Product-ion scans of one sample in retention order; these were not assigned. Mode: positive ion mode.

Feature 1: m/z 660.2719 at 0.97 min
strong (>30%): 246.1343
medium (5-30%): 642.2775 378.1765 247.1370 228.1216 218.1391 210.1125 200.1271 190.0724 133.0491 115.0380 97.0284
weak (<5%): 510.2221 375.1744 264.1458 229.0738 211.0624

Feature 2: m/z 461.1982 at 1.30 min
strong (>30%): 425.2642 415.1988 412.2063 270.1071 159.0772 156.0784 152.0570 113.0725 110.0729 86.0971
medium (5-30%): 417.2454 403.2020 390.2229 348.1244 330.1496 327.1840 280.1136 278.1634 278.1285 269.1658 269.1349 251.1112 242.1112 241.0788 227.1036 201.1159 201.0919 161.0623 153.0643 148.0629 141.0647 136.0622 112.0835 91.0415 87.1033 84.0796

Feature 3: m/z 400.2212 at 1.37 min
strong (>30%): 301.1518 244.1277 226.1191 169.1336 156.0800 155.0828 141.1015 127.0867
medium (5-30%): 337.1223 324.1577 302.1366 297.1898 288.1852 254.1482 245.1335 245.1145 243.1086 223.0423 221.0909 210.1479 209.0916 198.1219 186.1182 182.0844 176.1245 169.1709 169.0970 165.0625 159.0785 157.0953 115.0851 110.0739 104.0533 103.0556 98.0941 84.0847

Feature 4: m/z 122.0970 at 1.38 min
strong (>30%): 105.0702 103.0544 79.0551 77.0392
medium (5-30%): 105.0473 96.9912 95.0487 80.0577
weak (<5%): 97.9320

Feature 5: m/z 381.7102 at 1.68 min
strong (>30%): 136.0769 129.1006
medium (5-30%): 369.1346 364.1284 351.1624 330.1822 328.9612 323.0383 306.9996 301.1356 301.0429 286.1482 265.1382 262.1005 247.0745 243.1383 242.0929 242.0240 239.0840 238.1172 237.1289 230.0446 223.0749 220.1078 216.1461 215.1455 208.8977 196.0374 195.1144 186.1253 182.9986 164.1252 157.1333 152.0585 110.0726 98.0582

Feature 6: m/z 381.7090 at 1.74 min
strong (>30%): 252.0726 156.0757 136.0749
medium (5-30%): 380.1946 352.1881 350.1754 312.1737 304.1374 272.0205 259.0122 240.1368 235.1442 229.0590 221.1301 215.1437 212.0987 206.0403 188.0584 186.0927 164.0708 147.1156 147.0428 137.0762 133.9695 130.0638 127.0897 119.0466 118.0660 111.0780 110.0690 103.0494 95.0592 92.0566 86.0622 84.0434 81.0315

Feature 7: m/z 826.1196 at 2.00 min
strong (>30%): 622.0297 188.0710
medium (5-30%): 623.0337 205.0976
weak (<5%): 189.0752

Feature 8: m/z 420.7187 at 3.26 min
strong (>30%): 350.1505 322.1548 305.1280 229.1540 136.0753
medium (5-30%): 351.1548 334.1254 333.1145 323.1560 306.1364 299.1431 284.1397 278.1393 277.1346 260.1045 256.1414 251.1292 250.1250 248.1045 235.1407 230.1533 187.0877 170.0607 160.0948 159.0925 156.0795 137.0772 132.0795 130.0639
weak (<5%): 322.1184 249.1075 183.1481 132.1014

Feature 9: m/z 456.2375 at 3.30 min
strong (>30%): 258.1235 229.1572 136.0759
medium (5-30%): 422.1957 421.1841 366.1780 350.1496 327.1353 323.1632 322.1514 300.1406 299.1379 259.1288 230.1554 230.1299 187.0885 159.0910 137.0795 132.1050 132.0822 99.0589
weak (<5%): 328.2270 305.1291 235.1431 197.1301 130.0648

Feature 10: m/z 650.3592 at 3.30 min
strong (>30%): 302.1500 136.0771
medium (5-30%): 592.7883 495.2892 478.2630 467.2977 417.2049 416.1901 406.2265 398.1801 396.2267 382.1421 379.2040 367.2358 351.2053 340.1296 303.1531 292.1266 277.1533 268.1707 249.1585 212.0999 211.1409 205.0989 188.0701 186.0868 159.0931 152.0570 120.0791 101.0722 86.0962
weak (<5%): 452.3172 327.1998 266.1137 250.1638 183.1551

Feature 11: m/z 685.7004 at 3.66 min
strong (>30%): 173.1279
medium (5-30%): 671.3250 654.2968 641.3386 639.8534 622.0179 598.8260 595.8198 565.3017 560.2188 518.3766 486.2337 456.1746 451.1167 421.2164 397.2397 389.1819 359.6943 355.1588 349.6811 342.2363 324.2268 316.1898 260.1648 258.1035 246.1879 245.0646 211.1451 202.1349 201.1246 188.1128 187.1437 187.1076 147.0748 110.0720 86.0966

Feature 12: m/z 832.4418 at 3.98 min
strong (>30%): 607.3434 583.3258 508.2769 409.2107
medium (5-30%): 829.0443 809.3999 683.3890 608.3486 584.3357 561.2768 560.2687 554.2488 509.2792 481.2951 480.2811 476.2232 475.2195 472.3011 455.2694 410.2067 381.2135 342.1860 326.1688 310.1440 250.1316 249.1271 227.1044 169.1328 150.0577
weak (<5%): 682.4056 579.3542 486.2785 382.2277 344.2040 338.1381 311.1402

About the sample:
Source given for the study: multiple bacteria species
MS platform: maXis
Strain: Porphyromonas sp. KLE1280
Material: bacterial culture
Time: 72 h anaerobic incubation
Medium: fecal culture medium with bile salts
Method: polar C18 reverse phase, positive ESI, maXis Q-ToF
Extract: methanol
Study: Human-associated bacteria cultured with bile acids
